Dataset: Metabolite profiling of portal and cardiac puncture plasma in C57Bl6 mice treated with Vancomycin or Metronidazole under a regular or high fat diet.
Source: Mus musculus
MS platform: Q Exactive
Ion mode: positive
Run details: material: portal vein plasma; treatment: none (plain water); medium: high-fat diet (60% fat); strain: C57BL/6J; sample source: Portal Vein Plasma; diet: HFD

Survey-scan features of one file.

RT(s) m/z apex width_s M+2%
647 125.986 8.8e5 2 -
648 102.127 1.8e6 2 -
648 125.986 8.8e5 1 -
649 102.127 1.8e6 2 -
649 143.154 3.7e5 16 -
650 125.986 8.4e5 2 -
650 84.959 1.9e5 11 -
650 75.099 4.4e5 2 -
652 75.099 4.7e5 2 -
652 173.077 3.3e5 38 -
653 102.127 2.0e6 10 -
653 167.012 8.7e5 4 -
653 167.012 8.9e5 1 -
654 118.086 2.0e5 27 -
656 246.179 1.5e6 4 -
656 123.594 3.4e5 3 -
657 125.986 9.0e5 5 -
657 167.012 8.4e5 3 -
657 81.017 1.8e5 91 -
659 167.012 8.5e5 2 -
659 205.154 4.3e5 5 -
659 135.101 2.4e5 19 -
660 125.986 9.2e5 2 -
661 167.012 8.3e5 2 -
661 75.099 4.5e5 5 -
662 102.127 1.8e6 2 -
662 125.986 8.9e5 3 -
664 243.142 3.6e5 6 -
666 242.640 1.5e6 6 -
666 125.986 8.5e5 2 -
666 75.099 4.3e5 2 -
667 171.185 5.6e5 46 -
669 135.101 2.1e5 4 -
670 125.986 8.4e5 1 -
670 102.127 1.8e6 1 -
671 125.986 8.8e5 2 -
671 75.099 4.4e5 3 -
672 129.101 2.1e5 2 -
673 102.127 1.8e6 6 -
674 75.099 4.7e5 4 -
675 171.148 5.9e5 25 -
675 125.986 8.5e5 3 -
676 129.101 7.9e5 6 -
676 132.101 2.0e5 41 -
677 125.986 8.7e5 1 -
677 79.021 2.6e6 1 -
678 102.127 1.8e6 2 -
678 125.986 9.0e5 1 -
680 102.127 1.8e6 2 -
681 130.086 3.0e5 6 -
681 84.959 1.9e5 29 -
681 125.986 9.0e5 5 -
681 167.012 8.3e5 11 -
681 135.101 2.3e5 24 -
681 214.646 3.7e5 6 -
682 102.127 1.8e6 2 -
682 143.154 3.5e5 40 -
683 171.185 5.5e5 22 -
684 102.127 1.8e6 5 -
684 167.012 7.9e5 5 -
684 171.148 5.7e5 10 -
684 75.099 4.3e5 2 -
685 79.021 3.0e6 2 -
685 75.099 4.6e5 5 -
689 79.021 2.9e6 2 -
689 102.127 1.8e6 3 -
689 125.986 7.9e5 2 -
689 167.012 8.0e5 4 -
691 179.629 3.0e5 2 -
691 125.986 8.0e5 3 -
691 357.247 7.1e5 6 -
692 179.127 2.0e6 6 -
692 102.127 1.7e6 1 -
693 84.959 1.8e5 21 -
693 125.986 8.1e5 2 -
693 167.012 7.5e5 2 -
694 171.148 5.3e5 1 -
696 167.012 7.7e5 2 -
696 125.986 8.6e5 3 -
696 167.012 7.7e5 2 -
698 125.986 8.4e5 4 -
699 102.127 1.7e6 5 -
699 167.012 7.0e5 2 -
700 167.012 7.5e5 2 -
702 167.012 6.9e5 1 -
702 135.101 2.4e5 15 -
703 125.986 8.1e5 6 -
703 171.148 5.8e5 35 -
705 146.164 2.6e6 125 -
705 185.128 6.6e5 5 -
706 171.185 5.1e5 12 -
706 102.127 1.7e6 2 -
706 369.247 1.8e5 6 -
709 125.986 7.7e5 3 -
709 102.127 1.6e6 2 -
711 125.986 7.8e5 1 -
711 167.012 7.7e5 6 -
712 135.101 2.1e5 3 -
712 75.099 4.2e5 3 -
713 102.127 1.7e6 2 -
713 75.099 4.7e5 6 -
713 143.154 3.2e5 63 -
713 125.986 8.1e5 4 -
713 167.012 7.7e5 6 -
713 75.099 4.1e5 2 -
713 135.101 2.2e5 5 -
714 84.959 1.7e5 33 -
715 102.127 1.7e6 2 -
719 79.021 3.0e6 3 -
719 125.986 7.6e5 3 -
719 102.127 1.7e6 3 -
719 167.012 7.2e5 2 -
720 147.168 2.2e5 115 -
721 167.012 6.9e5 2 -
722 79.021 3.0e6 2 -
722 171.185 5.3e5 13 -
722 102.127 1.8e6 5 -
722 132.101 1.9e5 32 -
726 167.012 7.2e5 3 -
726 102.127 1.7e6 4 -
726 125.986 7.9e5 2 -
728 125.986 7.9e5 3 -
730 167.012 6.8e5 2 -
730 102.127 1.7e6 3 -
730 125.986 7.3e5 1 -
730 75.099 4.5e5 2 -
732 79.021 2.6e6 2 -
733 102.127 1.6e6 9 -
733 145.169 1.7e5 238 -
734 171.148 5.2e5 4 -
734 79.021 2.9e6 1 -
734 125.986 7.9e5 7 -
736 79.021 3.0e6 2 -
736 139.122 1.9e5 193 -
738 171.185 4.8e5 57 -
738 84.959 1.7e5 12 -
740 125.986 7.9e5 4 -
742 102.127 1.7e6 4 -
745 102.127 1.7e6 4 -
745 171.148 5.5e5 12 -
746 79.021 3.0e6 2 -
746 125.986 7.5e5 4 -
746 167.012 7.1e5 7 -
749 167.012 7.3e5 4 -
750 125.986 7.7e5 6 -
751 102.127 1.6e6 4 -
751 132.101 1.8e5 18 -
754 167.012 6.8e5 2 -
754 102.127 1.7e6 5 -
755 167.012 7.3e5 3 -
755 125.986 7.8e5 1 -
758 79.021 2.9e6 6 -
760 102.127 1.5e6 5 -
760 167.012 6.9e5 2 -
761 125.986 7.5e5 5 -
762 171.148 5.3e5 20 -
763 79.021 2.8e6 2 -
764 102.127 1.5e6 4 -
765 167.012 6.7e5 6 -
768 125.986 7.4e5 4 -
768 79.021 2.9e6 5 -
768 75.099 4.1e5 1 -
769 135.101 2.4e5 34 -
769 79.021 2.5e6 2 -
769 214.078 1.7e5 79 -
769 171.148 5.3e5 5 -
770 126.054 2.1e5 311 -
772 102.127 1.6e6 6 -
772 279.684 2.6e5 7 -
774 79.021 2.9e6 3 -
774 102.127 1.5e6 3 -
774 125.986 7.5e5 5 -
779 125.986 7.3e5 5 -
779 167.012 6.8e5 9 -
780 171.148 5.3e5 34 -
780 135.101 2.3e5 18 -
781 79.021 2.8e6 12 -
781 167.012 6.6e5 2 -
783 102.127 1.6e6 12 -
783 167.012 6.2e5 4 -
786 79.021 2.5e6 2 -
788 125.986 6.9e5 5 -
789 79.021 3.0e6 7 -
793 102.127 1.5e6 4 -
795 102.127 1.5e6 1 -
796 79.021 2.7e6 2 -
796 102.127 1.5e6 2 -
796 167.012 6.4e5 2 -
797 79.021 2.6e6 3 -
799 79.021 2.8e6 6 -
799 125.986 7.2e5 11 -
800 75.099 4.2e5 14 -
802 171.185 4.8e5 59 -
802 102.127 1.5e6 23 -
804 100.075 2.0e5 90 -
805 135.101 2.3e5 22 -
806 125.986 7.5e5 8 -
811 171.148 5.2e5 37 -
818 135.101 2.2e5 7 -
819 125.986 7.2e5 13 -
819 143.154 2.9e5 72 -
821 125.986 7.2e5 3 -
824 75.099 3.8e5 3 -
825 125.986 6.7e5 3 -
825 102.127 1.5e6 8 -
825 135.101 2.1e5 2 -
827 135.101 2.2e5 5 -
830 125.986 6.9e5 5 -
830 102.127 1.4e6 3 -
831 79.021 2.4e6 5 -
831 129.101 2.9e5 6 -
831 143.154 2.8e5 6 -
832 102.127 1.5e6 2 -
833 125.986 6.7e5 6 -
833 135.101 2.5e5 6 -
836 102.127 1.5e6 6 -
836 75.099 3.9e5 4 -
838 125.986 6.9e5 2 -
839 79.021 2.5e6 2 -
839 167.012 6.7e5 40 -
839 135.101 2.4e5 26 -
840 125.985 6.7e5 1 -
841 75.099 3.8e5 3 -
841 125.986 6.6e5 2 -
842 75.099 4.0e5 1 -
843 102.127 1.5e6 1 -
844 102.127 1.5e6 2 -
845 125.986 6.5e5 3 -
846 125.986 6.6e5 1 -
846 214.078 1.7e5 108 -
847 79.021 2.3e6 14 -
848 102.127 1.5e6 3 -
848 125.986 6.8e5 4 -
849 167.012 6.4e5 3 -
849 171.148 5.1e5 6 -
850 75.099 3.9e5 2 -
851 102.127 1.4e6 1 -
854 75.099 3.9e5 3 -
855 79.021 2.2e6 1 -
856 125.986 7.3e5 2 -
857 75.099 3.6e5 4 -
857 84.959 1.7e5 35 -
858 125.986 6.7e5 1 -
860 171.185 4.6e5 67 -
861 125.985 6.8e5 3 -
861 143.154 2.9e5 31 -
862 167.012 6.6e5 12 -
862 79.021 2.3e6 3 -
862 102.127 1.5e6 16 -
864 125.985 6.5e5 2 -
865 79.021 2.2e6 1 -
865 125.985 6.7e5 1 -
866 167.012 6.4e5 4 -
867 125.986 6.7e5 4 -
868 102.127 1.4e6 1 -
870 125.986 6.6e5 2 -
870 102.127 1.6e6 4 -
870 167.012 6.5e5 12 -
871 79.021 2.3e6 2 -
871 171.148 5.3e5 83 -
871 143.154 2.9e5 26 -
873 79.021 2.1e6 1 -
874 102.127 1.5e6 2 -
875 75.099 3.8e5 2 -
875 79.021 2.1e6 2 -
875 102.127 1.5e6 4 -
876 125.986 6.7e5 5 -
876 75.099 3.8e5 2 -
877 79.021 2.1e6 3 -
880 79.021 2.2e6 4 -
880 125.986 6.5e5 2 -
880 102.127 1.5e6 5 -
883 79.021 2.1e6 6 -
886 102.127 1.5e6 4 -
887 125.986 7.0e5 3 -
888 167.012 6.8e5 12 -
888 102.127 1.5e6 3 -
889 125.986 7.3e5 12 -
891 79.021 2.1e6 3 -
894 79.021 2.1e6 5 -
895 135.101 2.4e5 21 -
896 167.012 6.5e5 4 -
897 102.127 1.5e6 10 -
898 79.021 2.0e6 2 -
899 167.012 6.4e5 3 -
899 135.101 2.3e5 4 -
900 79.021 2.0e6 4 -
900 125.986 6.8e5 2 -
902 125.986 6.8e5 4 -
902 167.012 6.7e5 6 -
903 102.127 1.5e6 12 -
904 79.021 2.1e6 11 -
905 231.115 1.3e6 412 -
909 196.153 2.2e5 389 -
909 167.012 6.7e5 19 -
911 171.185 4.6e5 6 -
912 182.984 1.3e6 219 -
912 125.986 7.0e5 2 -
912 146.164 5.9e5 51 -
912 206.151 5.6e5 14 -
912 135.101 2.4e5 12 -
913 75.099 4.1e5 3 -
913 125.986 6.7e5 2 -
915 171.185 4.8e5 47 -
915 79.021 1.9e6 4 -
915 125.986 6.6e5 1 -
918 79.021 2.0e6 3 -
918 102.127 1.5e6 10 -
918 125.986 6.7e5 5 -
919 126.054 2.0e5 6 -
919 118.064 1.8e5 33 -
920 75.100 3.7e5 2 -
921 75.099 3.9e5 2 -
922 79.021 1.8e6 2 -
925 125.986 6.6e5 2 -
926 79.021 2.0e6 4 -
926 102.127 1.6e6 9 -
926 125.986 6.7e5 2 -
926 167.012 6.6e5 4 -
926 135.101 2.4e5 19 -
927 126.054 2.1e5 26 -
930 125.986 6.8e5 3 -
931 75.099 4.0e5 4 -
931 143.153 2.9e5 33 -
931 141.958 6.3e5 202 -
933 79.021 1.9e6 9 -
934 102.127 1.5e6 1 -
935 167.012 6.6e5 7 -
935 171.148 4.9e5 19 -
935 125.986 7.1e5 3 -
935 75.099 4.3e5 6 -
937 102.127 1.5e6 14 -
937 167.012 6.3e5 3 -
938 125.986 6.8e5 2 -
939 135.101 2.4e5 7 -
939 79.021 1.9e6 2 -
941 125.986 6.7e5 2 -
941 167.012 6.4e5 5 -
943 214.099 1.7e5 108 -
943 125.986 6.8e5 1 -
944 167.012 6.6e5 8 -
944 135.101 2.4e5 8 -
945 79.021 1.9e6 4 -
945 125.985 6.7e5 3 -
948 125.986 7.0e5 6 -
949 75.099 4.3e5 8 -
951 75.099 3.1e5 2 -
952 102.127 1.4e6 6 -
952 259.146 2.0e5 275 -
953 75.099 3.9e5 1 -
954 125.986 6.8e5 4 -
954 143.154 2.8e5 8 -
954 79.021 1.9e6 6 -
954 102.127 1.4e6 6 -
954 167.012 6.6e5 8 -
955 79.021 1.7e6 2 -
